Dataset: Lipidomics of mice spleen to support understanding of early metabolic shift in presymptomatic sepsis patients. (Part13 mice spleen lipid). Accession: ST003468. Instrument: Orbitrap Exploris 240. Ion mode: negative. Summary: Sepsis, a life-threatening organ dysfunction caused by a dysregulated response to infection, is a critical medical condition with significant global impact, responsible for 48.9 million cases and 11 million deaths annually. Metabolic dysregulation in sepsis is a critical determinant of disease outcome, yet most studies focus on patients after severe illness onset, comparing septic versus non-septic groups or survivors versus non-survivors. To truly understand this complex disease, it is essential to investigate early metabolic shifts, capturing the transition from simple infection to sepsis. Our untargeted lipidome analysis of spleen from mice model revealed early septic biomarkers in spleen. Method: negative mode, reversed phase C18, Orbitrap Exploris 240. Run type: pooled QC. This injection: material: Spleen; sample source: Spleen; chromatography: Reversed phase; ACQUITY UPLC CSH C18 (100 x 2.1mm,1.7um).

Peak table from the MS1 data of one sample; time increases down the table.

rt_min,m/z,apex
5.06,848.057,6.6e5
5.06,829.134,5.3e5
5.06,858.086,5.1e5
5.09,1007.149,2.9e5
5.09,939.161,2.7e5
5.11,893.155,8.0e5
5.11,929.968,3.5e5
5.11,927.971,2.8e5
5.12,917.098,4.6e5
5.12,839.082,4.2e5
5.12,922.078,2.9e5
5.13,953.122,2.3e6
5.13,803.105,2.0e6
5.13,849.111,1.3e6
5.13,817.157,1.1e6
5.13,727.109,6.7e5
5.13,1067.115,3.7e5
5.13,820.150,3.4e5
5.13,989.099,3.3e5
5.13,861.128,2.6e5
5.13,1016.118,2.5e5
5.14,999.130,1.1e6
5.14,669.123,7.0e5
5.14,747.115,6.6e5
5.14,655.065,4.8e5
5.14,210.950,4.7e5
5.14,579.070,3.9e5
5.14,654.089,3.1e5
5.14,754.008,2.5e5
5.15,738.135,1.6e6
5.15,728.108,1.4e6
5.15,708.021,9.7e5
5.15,788.074,8.2e5
5.15,798.102,5.4e5
5.15,689.156,4.6e5
5.15,695.995,3.9e5
5.15,712.059,3.6e5
5.15,792.073,3.6e5
5.15,766.034,3.4e5
5.15,696.094,2.9e5
5.15,588.467,2.9e5
5.15,709.182,2.8e5
5.15,778.044,2.8e5
5.15,679.046,2.7e5
5.16,821.533,1.3e6
5.16,667.135,1.2e6
5.16,745.115,1.2e6
5.16,769.146,9.3e5
5.16,653.181,9.0e5
5.16,507.121,3.4e5
5.16,780.044,3.3e5
5.16,767.173,3.2e5
5.16,774.066,3.2e5
5.16,339.200,2.8e5
5.18,795.518,1.8e6
5.18,221.842,3.2e5
5.18,808.037,2.5e5
5.19,461.116,9.3e5
5.19,729.177,8.6e5
5.19,579.161,5.8e5
5.19,764.037,5.3e5
5.19,924.052,4.2e5
5.19,662.084,4.0e5
5.19,623.168,4.0e5
5.19,950.161,3.4e5
5.19,693.997,3.1e5
5.19,934.081,3.0e5
5.19,860.131,3.0e5
5.19,624.169,2.6e5
5.20,409.311,1.9e6
5.20,906.116,7.3e5
5.20,746.115,7.2e5
5.20,916.007,7.0e5
5.20,914.009,5.1e5
5.20,998.095,5.0e5
5.20,800.142,4.6e5
5.20,219.845,4.4e5
5.20,818.066,4.0e5
5.20,881.519,3.0e5
5.20,748.115,2.9e5
5.20,949.162,2.9e5
5.21,977.170,5.0e5
5.21,996.096,4.4e5
5.21,256.955,4.3e5
5.21,871.142,3.3e5
5.22,769.503,3.4e5
5.23,697.993,2.7e5
5.24,850.036,2.5e5
5.25,755.115,8.2e5
5.25,838.011,6.5e5
5.25,793.169,2.6e5
5.25,774.037,2.4e5
5.26,840.008,7.3e5
5.26,829.116,5.9e5
5.26,829.980,3.6e5
5.27,595.100,4.2e5
5.28,905.976,3.3e5
5.28,502.859,2.9e5
5.29,888.062,2.0e6
5.29,815.141,1.2e6
5.29,891.010,8.8e5
5.29,874.998,5.5e5
5.29,866.007,5.1e5
5.29,805.118,4.7e5
5.29,928.013,4.4e5
5.29,828.153,3.8e5
5.29,865.106,3.7e5
5.29,845.025,2.9e5
5.29,310.931,2.6e5
5.31,744.210,1.2e6
5.31,893.010,8.2e5
5.31,836.035,7.6e5
5.31,843.027,4.1e5
5.31,746.224,4.1e5
5.31,903.033,3.4e5
5.31,781.065,3.2e5
5.31,938.041,2.7e5
5.32,811.128,2.5e6
5.32,203.087,1.7e6
5.32,744.027,6.0e5
5.32,203.074,6.0e5
5.32,876.037,5.3e5
5.32,930.014,5.3e5
5.32,849.111,4.7e5
5.32,372.901,3.9e5
5.32,872.081,3.6e5
5.32,901.039,3.3e5
5.32,910.087,3.3e5
5.32,841.031,3.2e5
5.33,873.000,2.3e6
5.33,833.034,1.4e6
5.33,802.122,1.1e6
5.33,833.112,8.9e5
5.33,816.143,7.9e5
5.33,892.011,5.4e5
5.33,827.096,4.4e5
5.34,803.122,1.1e6
5.34,793.139,1.0e6
5.34,831.112,9.9e5
5.34,867.007,4.3e5
5.34,201.071,3.7e5
5.34,918.027,3.2e5
5.34,902.034,3.0e5
5.35,891.061,6.8e5
5.36,745.550,6.6e5
5.36,839.506,3.1e5
5.36,339.200,2.8e5
5.37,808.037,3.5e5
5.38,799.140,5.7e5
5.38,810.035,3.3e5
5.38,848.544,2.7e5
5.38,818.069,2.5e5
5.39,924.057,5.1e5
5.40,806.497,1.2e6
5.40,898.559,9.9e5
5.40,926.054,6.0e5
5.40,949.161,4.6e5
5.40,906.131,3.8e5
5.40,934.081,2.7e5
5.40,871.142,2.6e5
5.41,729.178,1.8e6
5.41,833.100,1.7e6
5.41,828.061,3.2e5
5.41,847.154,2.5e5
5.42,1007.148,2.3e6
5.42,655.066,6.1e5
5.42,786.181,4.6e5
5.42,1419.376,3.7e5
5.42,727.108,3.4e5
5.42,1038.079,3.2e5
5.44,929.132,2.4e6
5.44,956.152,1.9e6
5.44,875.150,1.9e6
5.44,1028.049,1.1e6
5.44,939.161,1.1e6
5.44,741.213,7.9e5
5.44,1438.303,4.8e5
5.44,787.178,4.3e5
5.44,952.139,3.8e5
5.44,224.028,3.6e5
5.45,223.028,2.5e6
5.45,297.047,2.2e6
5.45,834.097,1.8e6
5.45,812.041,1.2e6
5.45,1020.018,1.2e6
5.45,842.127,1.2e6
5.45,1018.020,9.7e5
5.45,371.066,8.9e5
5.45,793.169,5.1e5
5.45,298.047,3.8e5
5.45,827.226,3.7e5
5.45,299.043,3.5e5
5.45,1448.329,3.2e5
5.45,835.167,2.5e5
5.45,857.181,2.5e5
5.46,814.040,1.5e6
5.46,785.179,6.8e5
5.46,882.053,5.9e5
5.46,874.051,4.0e5
5.46,983.051,3.1e5
5.46,863.159,3.1e5
5.46,872.052,2.9e5
5.46,846.154,2.8e5
5.47,849.112,8.1e5
5.48,797.165,2.5e5
5.49,820.069,3.3e5
5.54,1069.104,2.6e5
5.55,895.085,6.7e5
5.55,956.119,5.5e5
5.55,876.037,4.9e5
5.55,886.053,4.7e5
5.55,832.513,4.6e5
5.55,744.051,2.6e5
5.57,1488.286,1.4e6
5.57,1487.285,9.3e5
5.57,671.099,8.2e5
5.57,833.035,8.0e5
5.57,811.128,7.4e5
5.57,891.008,6.0e5
5.57,802.122,5.6e5
5.57,928.014,5.3e5
5.57,903.114,4.5e5
5.57,904.113,4.5e5
5.57,902.036,4.4e5
5.57,901.038,4.2e5
5.57,655.088,3.3e5
5.57,938.042,3.1e5
5.57,835.109,2.8e5
5.57,909.088,2.7e5
5.57,927.094,2.5e5
5.58,202.079,2.0e6
5.58,815.139,8.8e5
5.58,744.171,7.3e5
5.58,203.087,7.0e5
5.58,831.112,6.0e5
5.58,653.088,4.6e5
5.58,925.504,3.4e5
5.58,654.085,3.4e5
5.58,866.007,3.2e5
5.58,203.074,2.6e5
5.58,910.089,2.5e5
5.59,798.529,4.0e5
5.59,874.998,3.7e5
5.65,210.950,4.8e5
5.66,885.054,5.0e5
5.66,221.842,2.9e5
5.67,929.132,1.5e6
5.67,877.154,3.5e5
5.69,1020.018,2.3e6
5.69,1018.020,1.7e6
5.69,932.130,1.0e6
5.69,849.111,9.1e5
5.69,985.049,5.1e5
5.69,1055.129,4.3e5
5.69,1055.994,2.8e5
5.70,956.154,1.7e6
5.70,1008.149,1.7e6
5.70,1038.078,1.5e6
5.70,898.152,1.0e6
5.70,1066.025,3.6e5
5.70,1064.027,3.2e5
5.70,221.025,2.8e5
5.70,965.157,2.5e5
5.71,875.563,6.2e5
5.71,219.845,4.7e5
5.71,983.050,4.1e5
5.75,806.139,3.8e5
5.75,833.518,3.5e5
5.76,840.009,2.1e6
5.76,848.040,2.1e6
5.76,782.497,1.5e6
5.76,868.003,9.2e5
5.76,858.069,8.5e5
5.76,893.088,8.3e5
5.76,862.103,5.8e5
5.76,902.113,5.2e5
5.76,896.083,4.1e5
5.76,802.121,4.0e5
5.76,808.138,3.3e5
5.76,807.136,3.2e5
5.76,864.089,3.1e5
5.76,249.978,2.5e5
5.77,857.132,2.3e6
5.77,838.011,1.8e6
5.77,206.973,1.5e6
5.77,779.116,1.4e6
5.77,894.084,9.6e5
5.77,829.981,4.7e5
5.77,810.508,4.6e5
5.77,801.119,4.2e5
5.77,962.080,3.5e5
5.77,827.983,3.2e5
5.77,917.097,3.1e5
5.77,948.024,2.8e5
5.77,929.967,2.8e5
5.77,821.534,2.7e5
5.77,653.088,2.5e5
5.78,817.158,2.4e6
5.78,747.115,1.2e6
5.78,824.544,1.1e6
5.78,874.560,1.0e6
5.78,727.107,9.6e5
5.78,655.067,7.8e5
5.78,728.108,7.6e5
5.78,952.051,7.3e5
5.78,853.135,7.1e5
5.78,919.074,6.6e5
5.78,656.068,5.6e5
5.78,880.152,5.5e5
5.78,942.023,5.2e5
5.78,937.998,4.6e5
5.78,256.955,4.0e5
5.78,760.492,3.0e5
5.78,951.138,2.5e5
5.78,669.120,2.5e5
5.79,979.129,8.3e5
5.80,774.529,7.0e5
5.80,988.030,2.6e5
5.82,990.027,3.5e5
5.82,235.926,2.9e5
5.82,964.077,2.9e5
5.83,1038.078,1.5e6
5.83,1041.082,6.5e5
5.84,952.139,6.9e5
5.84,983.126,3.4e5
5.84,1051.056,2.5e5
5.85,849.111,1.6e6
5.85,877.146,8.0e5
5.85,985.050,6.7e5
5.85,965.157,4.7e5
5.85,1055.131,3.6e5
5.85,1041.022,2.5e5
5.86,983.051,5.8e5
5.87,1043.022,3.3e5
5.87,1064.028,2.8e5
5.88,821.114,4.9e5
5.88,731.065,2.5e5
5.89,741.154,3.8e5
5.90,768.016,6.8e5
5.90,733.549,3.9e5
5.91,778.045,2.1e6
5.91,788.073,1.5e6
5.91,770.013,8.5e5
5.91,808.513,6.3e5
5.91,882.056,6.3e5
5.91,798.102,4.5e5
5.92,892.086,9.7e5
5.92,895.087,4.0e5
5.92,902.113,3.8e5
5.95,859.534,5.9e5
5.96,758.498,5.5e5
5.96,909.549,2.6e5
5.97,809.516,3.1e5
5.98,802.122,1.0e6
5.98,811.128,6.5e5
5.98,833.110,6.4e5
5.98,903.115,4.1e5
5.98,930.014,4.0e5
5.98,876.039,3.6e5
5.98,906.113,3.6e5
5.98,655.087,3.3e5
5.98,929.017,3.3e5
5.98,654.088,3.2e5
5.98,873.098,2.9e5
5.98,826.062,2.8e5
5.98,914.012,2.7e5
5.98,895.008,2.6e5
5.99,872.999,2.3e6
5.99,671.099,1.1e6
5.99,890.061,8.8e5
5.99,883.027,7.6e5
5.99,815.140,7.3e5
5.99,891.010,6.6e5
5.99,833.034,5.9e5
5.99,905.977,4.8e5
5.99,903.979,3.6e5
5.99,910.090,3.4e5
5.99,909.089,2.9e5
5.99,828.155,2.6e5
5.99,1471.272,2.5e5
6.00,866.008,4.4e5
6.00,915.015,2.6e5
6.01,831.112,9.2e5
6.01,905.112,4.9e5
6.01,653.087,4.1e5
6.01,836.033,2.8e5
6.01,902.036,2.8e5
6.01,916.013,2.5e5
6.01,907.114,2.5e5
6.02,888.062,1.6e6
6.02,800.544,1.6e6
6.02,891.059,4.1e5
6.02,884.024,3.2e5
6.02,928.014,3.2e5
6.05,956.122,8.5e5
6.06,1069.094,4.3e5
6.06,1090.014,3.3e5
6.06,1089.017,2.8e5
6.07,854.042,1.9e6
6.07,846.011,7.8e5
